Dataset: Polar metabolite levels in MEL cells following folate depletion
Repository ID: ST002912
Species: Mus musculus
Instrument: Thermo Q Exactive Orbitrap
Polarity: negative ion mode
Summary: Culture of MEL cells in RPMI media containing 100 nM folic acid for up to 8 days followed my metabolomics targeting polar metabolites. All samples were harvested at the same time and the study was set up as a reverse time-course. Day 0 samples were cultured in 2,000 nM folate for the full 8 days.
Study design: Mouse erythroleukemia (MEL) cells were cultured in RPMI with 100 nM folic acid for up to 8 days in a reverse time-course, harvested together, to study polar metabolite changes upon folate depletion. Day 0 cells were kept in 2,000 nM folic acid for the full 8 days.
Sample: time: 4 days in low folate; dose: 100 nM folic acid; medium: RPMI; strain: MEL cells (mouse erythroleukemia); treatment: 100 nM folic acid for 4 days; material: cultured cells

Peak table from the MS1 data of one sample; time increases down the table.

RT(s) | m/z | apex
680 | 166.023 | 6.0e4
680 | 176.020 | 5.9e4
680 | 158.083 | 5.4e4
680 | 466.945 | 4.9e4
680 | 101.061 | 4.8e4
682 | 365.038 | 3.9e5
682 | 467.046 | 3.0e5
682 | 303.084 | 1.8e5
682 | 380.017 | 9.5e4
682 | 212.037 | 5.6e4
682 | 475.032 | 5.5e4
682 | 297.154 | 5.3e4
682 | 87.045 | 4.5e4
682 | 384.052 | 4.1e4
682 | 107.934 | 4.0e4
682 | 766.024 | 3.8e4
682 | 168.521 | 3.8e4
682 | 163.062 | 3.7e4
685 | 175.036 | 4.4e5
685 | 199.002 | 2.4e5
685 | 357.001 | 2.3e5
685 | 307.081 | 1.1e5
685 | 125.900 | 1.0e5
685 | 239.004 | 9.1e4
685 | 400.995 | 8.3e4
685 | 171.067 | 7.6e4
685 | 281.005 | 6.6e4
685 | 169.099 | 6.6e4
685 | 451.051 | 6.5e4
685 | 263.042 | 5.4e4
685 | 302.011 | 5.1e4
685 | 287.100 | 4.7e4
685 | 140.036 | 4.6e4
685 | 94.978 | 4.2e4
685 | 177.041 | 4.1e4
685 | 288.997 | 3.6e4
685 | 134.977 | 2.6e4
686 | 519.054 | 2.0e5
687 | 331.008 | 3.5e5
687 | 132.031 | 2.8e5
687 | 347.003 | 2.6e5
687 | 232.953 | 1.9e5
687 | 377.014 | 1.9e5
687 | 186.047 | 1.9e5
687 | 445.017 | 1.6e5
687 | 435.056 | 1.4e5
687 | 160.963 | 1.3e5
687 | 254.992 | 1.2e5
687 | 340.969 | 9.7e4
687 | 328.993 | 9.4e4
687 | 589.110 | 9.1e4
687 | 447.064 | 9.0e4
687 | 370.980 | 8.4e4
687 | 428.085 | 7.7e4
687 | 378.983 | 6.9e4
687 | 241.058 | 6.7e4
687 | 359.004 | 6.0e4
687 | 220.984 | 5.5e4
687 | 395.025 | 5.4e4
687 | 136.965 | 5.2e4
687 | 109.041 | 5.1e4
687 | 366.041 | 5.0e4
687 | 304.062 | 4.8e4
687 | 381.083 | 4.3e4
687 | 239.141 | 3.8e4
687 | 356.723 | 3.2e4
689 | 535.086 | 5.0e5
689 | 361.019 | 3.8e5
689 | 332.022 | 3.4e5
689 | 206.968 | 1.2e5
689 | 356.388 | 1.0e5
689 | 288.960 | 9.5e4
689 | 226.942 | 8.3e4
689 | 366.938 | 5.1e4
689 | 471.079 | 4.5e4
689 | 395.084 | 4.3e4
689 | 157.051 | 3.7e4
689 | 254.044 | 3.1e4
689 | 316.982 | 2.8e4
692 | 402.012 | 4.5e5
692 | 349.055 | 3.2e5
692 | 275.089 | 1.1e5
692 | 241.013 | 9.7e4
692 | 125.025 | 6.2e4
692 | 549.133 | 5.1e4
692 | 156.067 | 3.7e4
692 | 151.052 | 3.6e4
692 | 242.962 | 3.4e4
692 | 197.007 | 3.0e4
692 | 201.022 | 2.9e4
692 | 100.004 | 2.7e4
692 | 138.942 | 2.6e4
692 | 169.992 | 2.5e4
694 | 385.064 | 3.6e5
694 | 125.900 | 1.1e5
694 | 349.043 | 9.1e4
694 | 265.149 | 7.1e4
694 | 189.005 | 5.7e4
694 | 487.202 | 4.4e4
694 | 441.182 | 4.3e4
694 | 235.047 | 3.7e4
694 | 136.950 | 3.1e4
694 | 208.986 | 2.4e4
694 | 141.020 | 2.4e4
696 | 289.069 | 5.3e5
696 | 261.073 | 2.4e5
696 | 232.925 | 1.4e5
696 | 271.058 | 9.9e4
696 | 194.906 | 7.9e4
696 | 116.929 | 4.9e4
696 | 501.218 | 4.7e4
696 | 288.132 | 4.6e4
696 | 114.952 | 3.9e4
696 | 305.053 | 3.8e4
696 | 220.179 | 3.6e4
696 | 380.049 | 3.4e4
696 | 257.968 | 3.4e4
696 | 326.189 | 3.3e4
696 | 160.062 | 3.0e4
696 | 358.048 | 2.9e4
696 | 235.171 | 2.4e4
699 | 170.997 | 7.3e4
699 | 243.063 | 7.0e4
699 | 175.032 | 6.4e4
699 | 132.868 | 5.1e4
699 | 201.136 | 5.0e4
699 | 154.015 | 4.4e4
699 | 127.040 | 4.3e4
699 | 250.948 | 4.2e4
699 | 188.940 | 4.0e4
699 | 144.031 | 4.0e4
699 | 321.056 | 3.8e4
699 | 144.067 | 3.7e4
701 | 118.999 | 3.7e5
701 | 351.058 | 3.3e5
701 | 122.968 | 1.1e5
701 | 175.017 | 1.0e5
701 | 226.997 | 9.3e4
701 | 359.044 | 8.4e4
701 | 253.003 | 8.1e4
701 | 149.010 | 7.7e4
701 | 254.016 | 7.5e4
701 | 175.019 | 7.5e4
701 | 206.031 | 5.8e4
701 | 114.020 | 5.8e4
701 | 173.958 | 5.6e4
701 | 142.999 | 5.4e4
701 | 643.122 | 4.8e4
701 | 369.058 | 4.7e4
701 | 159.067 | 4.3e4
701 | 294.030 | 4.3e4
701 | 295.032 | 4.1e4
701 | 130.015 | 4.0e4
701 | 137.941 | 3.8e4
701 | 125.036 | 3.7e4
701 | 336.328 | 3.7e4
701 | 238.021 | 3.4e4
701 | 140.966 | 3.4e4
701 | 123.057 | 3.3e4
701 | 276.932 | 3.3e4
701 | 131.072 | 3.3e4
701 | 158.945 | 3.3e4
701 | 287.954 | 3.0e4
701 | 102.028 | 2.9e4
701 | 364.987 | 2.5e4
701 | 156.031 | 2.5e4
703 | 312.009 | 3.1e5
703 | 431.101 | 1.3e5
703 | 154.948 | 8.4e4
703 | 339.201 | 7.0e4
703 | 258.922 | 6.9e4
703 | 247.058 | 5.2e4
703 | 174.955 | 5.0e4
703 | 355.981 | 4.6e4
703 | 393.050 | 4.6e4
703 | 300.048 | 4.5e4
703 | 468.961 | 4.2e4
703 | 175.062 | 3.4e4
703 | 173.046 | 3.4e4
703 | 212.003 | 3.4e4
703 | 86.025 | 3.3e4
703 | 315.009 | 3.2e4
703 | 507.956 | 2.7e4
703 | 328.060 | 2.6e4
706 | 390.983 | 3.6e5
706 | 356.977 | 1.2e5
706 | 253.476 | 1.0e5
706 | 389.987 | 1.0e5
706 | 273.483 | 8.2e4
706 | 509.934 | 8.1e4
706 | 338.067 | 7.5e4
706 | 288.085 | 7.4e4
706 | 292.461 | 5.4e4
706 | 114.936 | 3.5e4
708 | 386.018 | 5.5e5
708 | 244.471 | 3.6e5
708 | 380.545 | 1.8e5
708 | 187.025 | 1.7e5
708 | 256.978 | 1.6e5
708 | 407.987 | 1.0e5
